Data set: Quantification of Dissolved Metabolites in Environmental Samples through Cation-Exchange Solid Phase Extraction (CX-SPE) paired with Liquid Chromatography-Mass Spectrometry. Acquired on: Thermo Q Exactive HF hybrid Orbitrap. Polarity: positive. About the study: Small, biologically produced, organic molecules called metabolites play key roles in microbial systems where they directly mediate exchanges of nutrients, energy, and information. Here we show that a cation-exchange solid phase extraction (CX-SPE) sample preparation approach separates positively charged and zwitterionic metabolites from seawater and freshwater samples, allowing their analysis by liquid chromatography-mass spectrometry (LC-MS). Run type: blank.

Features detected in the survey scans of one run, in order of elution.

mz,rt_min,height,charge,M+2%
381.110,7.11,2.4e4,-,-
117.103,7.11,2.2e4,-,-
247.166,7.11,1.7e4,-,-
243.134,7.11,1.6e4,-,-
657.256,7.12,1.7e4,-,-
289.176,7.14,2.0e4,-,-
163.087,7.14,2.0e4,-,-
180.113,7.14,1.9e4,-,-
164.118,7.14,1.6e4,-,-
286.249,7.15,3.9e4,-,-
445.667,7.15,3.9e4,-,-
236.082,7.15,3.6e4,-,-
252.160,7.15,3.2e4,-,-
521.217,7.15,2.2e4,-,-
243.150,7.15,2.0e4,-,-
297.960,7.15,2.0e4,-,-
88.022,7.15,1.9e4,-,-
232.062,7.15,1.7e4,-,-
182.118,7.15,1.6e4,-,-
137.082,7.17,8.3e4,-,-
181.109,7.17,3.5e4,-,-
165.077,7.17,3.4e4,-,-
100.051,7.17,2.9e4,-,-
100.087,7.17,2.7e4,-,-
204.125,7.17,2.6e4,-,-
85.040,7.17,2.5e4,-,-
78.956,7.17,2.0e4,-,-
198.112,7.17,2.0e4,-,-
184.108,7.17,1.9e4,-,-
195.113,7.17,1.8e4,-,-
187.144,7.17,1.6e4,-,-
384.979,7.17,1.5e4,-,-
151.098,7.18,8.4e4,-,-
154.098,7.18,7.6e4,-,-
412.390,7.18,6.3e4,-,-
123.067,7.18,6.2e4,-,-
99.067,7.18,5.1e4,-,-
175.098,7.18,4.5e4,-,-
134.071,7.18,4.4e4,-,-
164.093,7.18,3.5e4,-,-
246.134,7.18,3.2e4,-,-
164.082,7.18,3.0e4,-,-
176.092,7.18,2.7e4,-,-
177.113,7.18,2.7e4,-,-
207.124,7.18,2.6e4,-,-
135.067,7.18,2.6e4,-,-
261.160,7.18,2.3e4,-,-
141.102,7.18,2.3e4,-,-
140.118,7.18,2.2e4,-,-
143.118,7.18,2.2e4,-,-
111.075,7.18,2.0e4,-,-
127.050,7.18,2.0e4,-,-
416.215,7.18,2.0e4,-,-
399.347,7.18,2.0e4,-,-
138.055,7.18,1.9e4,-,-
314.018,7.18,1.8e4,-,-
165.139,7.18,1.5e4,-,-
550.709,7.20,3.6e4,-,-
579.688,7.20,3.4e4,-,-
113.046,7.20,2.1e4,-,-
86.097,7.20,2.1e4,-,-
100.040,7.20,2.0e4,-,-
234.185,7.20,1.7e4,-,-
76.076,7.21,3.3e4,-,-
151.033,7.21,1.8e4,-,-
209.129,7.21,1.6e4,-,-
77.039,7.21,1.4e4,-,-
113.060,7.23,2.2e4,-,-
148.112,7.23,1.9e4,-,-
126.078,7.25,4.6e4,-,-
249.124,7.25,2.6e4,-,-
312.041,7.25,2.4e4,-,-
313.143,7.25,2.0e4,-,-
109.102,7.25,1.8e4,-,-
141.114,7.26,2.3e4,-,-
119.126,7.28,3.3e4,-,-
366.211,7.28,1.7e4,-,-
422.203,7.29,2.4e4,-,-
128.071,7.29,2.3e4,-,-
166.087,7.29,1.8e4,-,-
427.155,7.29,1.7e4,-,-
98.097,7.31,2.6e4,-,-
302.139,7.31,1.9e4,-,-
227.162,7.32,2.3e4,-,-
324.077,7.32,1.9e4,-,-
152.118,7.32,1.8e4,-,-
217.107,7.32,1.7e4,-,-
103.956,7.32,1.7e4,-,-
523.232,7.32,1.7e4,-,-
77.039,7.32,1.7e4,-,-
218.211,7.32,1.7e4,-,-
680.995,7.34,2.2e4,-,-
521.216,7.34,2.0e4,-,-
370.983,7.34,1.8e4,-,-
126.077,7.36,4.3e4,-,-
119.992,7.36,3.0e4,-,-
545.999,7.36,2.9e4,-,-
385.197,7.36,2.9e4,-,-
261.121,7.36,2.8e4,-,-
97.065,7.36,2.6e4,-,-
399.972,7.36,1.7e4,-,-
212.164,7.36,1.6e4,-,-
190.097,7.36,1.4e4,-,-
503.124,7.37,9.1e4,-,-
117.049,7.37,3.4e4,-,-
410.184,7.37,2.9e4,-,-
208.170,7.37,2.3e4,-,-
512.504,7.37,2.0e4,-,-
371.327,7.37,2.0e4,-,-
453.190,7.37,2.0e4,-,-
540.535,7.37,1.9e4,-,-
195.113,7.37,1.6e4,-,-
95.050,7.39,2.7e4,-,-
158.118,7.39,2.5e4,-,-
431.385,7.39,2.1e4,-,-
328.160,7.40,2.1e4,-,-
233.915,7.40,2.0e4,-,-
97.084,7.40,1.5e4,-,-
141.102,7.40,1.4e4,-,-
133.064,7.42,3.8e4,-,-
216.067,7.42,2.2e4,-,-
304.176,7.42,2.0e4,-,-
113.060,7.42,1.6e4,-,-
252.123,7.43,6.9e4,-,-
136.022,7.43,5.1e4,-,-
340.123,7.43,3.4e4,-,-
375.937,7.43,2.9e4,-,-
61.068,7.43,2.0e4,-,-
150.091,7.43,1.9e4,-,-
106.066,7.43,1.7e4,-,-
94.053,7.43,1.5e4,-,-
151.033,7.43,1.5e4,-,-
252.049,7.45,4.5e4,-,-
396.169,7.45,3.9e4,-,-
252.138,7.45,3.8e4,-,-
171.085,7.45,3.5e4,-,-
297.960,7.45,2.5e4,-,-
140.986,7.45,2.5e4,-,-
421.049,7.45,1.9e4,-,-
198.186,7.45,1.8e4,-,-
100.937,7.46,5.6e4,-,-
466.991,7.46,2.7e4,-,-
257.968,7.46,2.4e4,-,-
82.946,7.46,2.3e4,-,-
368.600,7.46,2.1e4,-,-
126.077,7.48,4.8e4,-,-
215.088,7.48,2.8e4,-,-
170.027,7.48,2.8e4,-,-
144.928,7.48,2.6e4,-,-
235.075,7.48,2.1e4,-,-
313.144,7.48,2.1e4,-,-
90.056,7.48,1.4e4,-,-
82.049,7.49,2.2e4,-,-
233.968,7.49,1.8e4,-,-
251.055,7.51,4.0e4,-,-
505.121,7.51,3.9e4,-,-
680.481,7.51,2.3e4,-,-
108.081,7.51,2.1e4,-,-
474.145,7.53,4.9e4,-,-
150.965,7.53,4.4e4,-,-
504.124,7.53,3.1e4,-,-
613.246,7.53,3.0e4,-,-
154.123,7.53,2.0e4,-,-
522.248,7.53,2.0e4,-,-
86.097,7.53,1.6e4,-,-
106.948,7.54,3.5e4,-,-
579.278,7.54,2.7e4,-,-
89.060,7.54,2.0e4,-,-
297.160,7.54,1.9e4,-,-
224.100,7.56,3.3e4,-,-
274.994,7.56,3.1e4,-,-
140.071,7.56,3.0e4,-,-
314.017,7.56,2.6e4,-,-
102.055,7.56,2.5e4,-,-
145.076,7.56,2.5e4,-,-
422.203,7.56,2.4e4,-,-
656.254,7.57,7.3e4,-,-
179.035,7.57,4.6e4,-,-
90.917,7.57,4.0e4,-,-
181.191,7.57,3.8e4,-,-
464.993,7.57,3.2e4,-,-
475.143,7.57,3.2e4,-,-
135.044,7.57,3.1e4,-,-
369.101,7.57,2.6e4,-,-
164.119,7.57,2.3e4,-,-
159.030,7.57,2.2e4,-,-
278.903,7.57,2.2e4,-,-
298.176,7.57,1.7e4,-,-
136.994,7.59,4.3e4,-,-
164.107,7.59,2.5e4,-,-
521.216,7.59,2.5e4,-,-
145.986,7.59,2.4e4,-,-
179.118,7.59,2.3e4,-,-
475.297,7.59,2.0e4,-,-
124.040,7.59,1.9e4,-,-
512.504,7.59,1.7e4,-,-
180.379,7.60,5.8e4,-,-
181.647,7.60,5.8e4,-,-
163.001,7.60,5.4e4,-,-
467.147,7.60,3.7e4,-,-
680.995,7.60,3.0e4,-,-
119.090,7.60,2.9e4,-,-
132.056,7.60,2.4e4,-,-
140.959,7.60,2.2e4,-,-
149.060,7.60,2.2e4,-,-
102.013,7.60,2.1e4,-,-
105.034,7.60,1.9e4,-,-
62.471,7.60,1.9e4,-,-
297.960,7.60,1.9e4,-,-
140.057,7.60,1.5e4,-,-
489.046,7.62,8.7e4,-,-
104.969,7.62,4.9e4,-,-
202.993,7.62,3.0e4,-,-
579.688,7.62,2.7e4,-,-
227.139,7.62,2.3e4,-,-
289.176,7.62,1.9e4,-,-
447.159,7.63,8.9e4,-,-
227.159,7.63,3.5e4,-,-
135.011,7.63,3.3e4,-,-
506.206,7.63,3.1e4,-,-
657.256,7.63,2.4e4,-,-
67.030,7.63,1.9e4,-,-
421.200,7.65,8.3e4,-,-
461.139,7.65,7.4e4,-,-
425.179,7.65,4.0e4,-,-
180.831,7.65,3.4e4,-,-
223.116,7.65,3.1e4,-,-
208.170,7.65,2.9e4,-,-
398.125,7.65,2.9e4,-,-
349.995,7.65,2.9e4,-,-
180.102,7.65,2.9e4,-,-
453.190,7.65,2.5e4,-,-
381.110,7.65,2.4e4,-,-
78.956,7.65,2.2e4,-,-
160.108,7.67,9.0e4,-,-
299.161,7.67,8.4e4,-,-
226.108,7.67,6.7e4,-,-
385.197,7.68,3.1e4,-,-
268.155,7.68,2.9e4,-,-
372.961,7.68,2.6e4,-,-
216.066,7.68,2.6e4,-,-
155.087,7.70,3.2e4,-,-
382.201,7.70,2.1e4,-,-
106.053,7.71,7.1e4,-,-
124.100,7.71,7.0e4,-,-
615.262,7.71,4.7e4,-,-
122.060,7.71,2.3e4,-,-
312.041,7.71,1.9e4,-,-
140.107,7.71,1.7e4,-,-
354.051,7.73,2.6e4,-,-
131.163,7.73,2.4e4,-,-
229.072,7.73,1.9e4,-,-
254.064,7.73,1.8e4,-,-
549.072,7.74,7.1e4,-,-
547.073,7.74,5.3e4,1,-
249.124,7.74,2.3e4,-,-
369.101,7.74,2.3e4,-,-
284.197,7.74,2.2e4,-,-
126.086,7.74,2.2e4,-,-
181.097,7.74,2.1e4,-,-
659.288,7.74,2.0e4,-,-
212.258,7.74,2.0e4,-,-
178.986,7.74,1.9e4,-,-
120.081,7.74,1.8e4,-,-
341.104,7.74,1.8e4,-,-
180.113,7.74,1.5e4,-,-
145.076,7.76,2.5e4,-,-
136.076,7.76,1.9e4,-,-
195.113,7.76,1.8e4,-,-
198.185,7.76,1.8e4,-,-
212.324,7.76,1.7e4,-,-
650.979,7.78,3.7e4,-,-
121.076,7.78,2.0e4,-,-
158.118,7.79,2.1e4,-,-
68.050,7.79,2.1e4,-,-
243.150,7.79,1.6e4,-,-
218.211,7.79,1.5e4,-,-
663.454,7.81,1.9e4,-,-
183.101,7.81,1.8e4,-,-
298.176,7.81,1.7e4,-,-
335.946,7.81,1.7e4,-,-
211.866,7.81,1.5e4,-,-
159.031,7.81,1.5e4,-,-
229.199,7.82,2.2e4,-,-
198.043,7.84,9.0e4,-,-
113.060,7.84,2.3e4,-,-
124.040,7.84,1.9e4,-,-
109.102,7.84,1.9e4,-,-
156.102,7.84,1.6e4,-,-
82.049,7.84,1.5e4,-,-
198.037,7.86,3.6e4,-,-
290.072,7.86,2.2e4,-,-
209.128,7.86,1.9e4,-,-
256.264,7.86,1.9e4,-,-
227.175,7.86,1.7e4,-,-
219.047,7.86,1.6e4,-,-
140.871,7.89,2.2e4,-,-
427.983,7.89,2.1e4,-,-
118.111,7.89,1.8e4,-,-
540.535,7.89,1.7e4,-,-
200.041,7.90,8.9e4,-,-
427.023,7.90,6.3e4,-,-
513.747,7.90,5.0e4,-,-
165.924,7.90,3.2e4,-,-
200.035,7.90,3.1e4,-,-
319.841,7.90,2.2e4,-,-
88.022,7.90,1.8e4,-,-
158.096,7.90,1.7e4,-,-
715.883,7.90,1.4e4,-,-
603.747,7.92,7.3e4,-,-
308.892,7.92,5.3e4,-,-
409.841,7.92,3.0e4,-,-
719.879,7.92,2.6e4,-,-
208.133,7.92,2.6e4,-,-
431.979,7.92,2.0e4,-,-
128.071,7.92,1.8e4,-,-
77.039,7.92,1.4e4,-,-
320.801,7.92,1.4e4,-,-
504.796,7.93,6.4e4,-,-
313.848,7.93,2.1e4,-,-
620.928,7.93,2.1e4,-,-
607.742,7.95,9.0e4,-,-
315.846,7.95,6.7e4,-,-
511.749,7.95,6.0e4,-,-
423.027,7.95,5.9e4,-,-
317.843,7.95,5.8e4,-,-
314.886,7.95,5.8e4,-,-
510.790,7.95,5.3e4,-,-
229.122,7.95,4.8e4,-,-
610.699,7.95,4.4e4,-,-
717.882,7.95,4.2e4,-,-
119.942,7.95,4.0e4,-,-
121.940,7.95,3.5e4,-,-
509.751,7.95,3.1e4,-,-
680.480,7.95,2.7e4,-,-
608.702,7.95,2.6e4,-,-
406.057,7.95,1.7e4,-,-
196.080,7.95,1.6e4,-,-
262.144,7.95,1.6e4,-,-
240.233,7.95,1.5e4,-,-
429.981,7.97,4.0e4,-,-
216.095,7.97,3.4e4,-,-
612.697,7.97,2.7e4,-,-
609.740,7.97,2.5e4,-,-
515.745,7.97,2.3e4,-,-
170.027,7.97,2.3e4,-,-
142.869,7.97,2.2e4,-,-
313.144,7.97,2.0e4,-,-
97.065,7.97,1.8e4,-,-
394.190,7.97,1.7e4,-,-
152.071,7.97,1.6e4,-,-
140.107,7.97,1.5e4,-,-
524.217,7.98,3.8e4,-,-
167.922,7.98,3.2e4,-,-
512.504,7.98,1.8e4,-,-
120.081,7.98,1.5e4,-,-
141.034,8.00,4.5e4,-,-
447.692,8.00,3.2e4,-,-
240.142,8.00,1.9e4,-,-
399.347,8.00,1.8e4,-,-
234.185,8.00,1.7e4,-,-
164.107,8.00,1.5e4,-,-
439.891,8.01,4.0e4,-,-
93.034,8.01,2.3e4,-,-
161.096,8.01,1.8e4,-,-
310.311,8.01,1.8e4,-,-
245.150,8.01,1.6e4,-,-
68.462,8.01,1.4e4,-,-
156.102,8.03,1.6e4,-,-
157.170,8.05,5.2e4,-,-
441.889,8.05,2.6e4,-,-
285.181,8.05,2.0e4,-,-
139.143,8.05,1.9e4,-,-
284.197,8.05,1.8e4,-,-
176.139,8.05,1.6e4,-,-
616.265,8.05,1.5e4,-,-
136.022,8.06,5.0e4,-,-
650.979,8.06,3.1e4,-,-
437.894,8.06,2.4e4,-,-
254.064,8.06,1.7e4,-,-
431.385,8.06,1.5e4,-,-
127.076,8.06,1.4e4,-,-
547.073,8.08,7.3e4,1,93
126.078,8.08,3.2e4,-,-
354.051,8.08,3.1e4,-,-
328.160,8.08,2.8e4,-,-
312.041,8.08,1.8e4,-,-
120.024,8.08,1.3e4,-,-
375.937,8.09,2.1e4,-,-
68.050,8.09,1.9e4,-,-
97.065,8.09,1.7e4,-,-
335.945,8.09,1.6e4,-,-
497.119,8.11,3.6e4,-,-
120.056,8.12,9.3e4,-,-
180.008,8.12,9.2e4,-,-
194.129,8.12,9.1e4,-,-
245.150,8.12,7.7e4,-,-
130.061,8.12,7.6e4,-,-
279.158,8.12,7.0e4,-,-
153.066,8.12,5.6e4,-,-
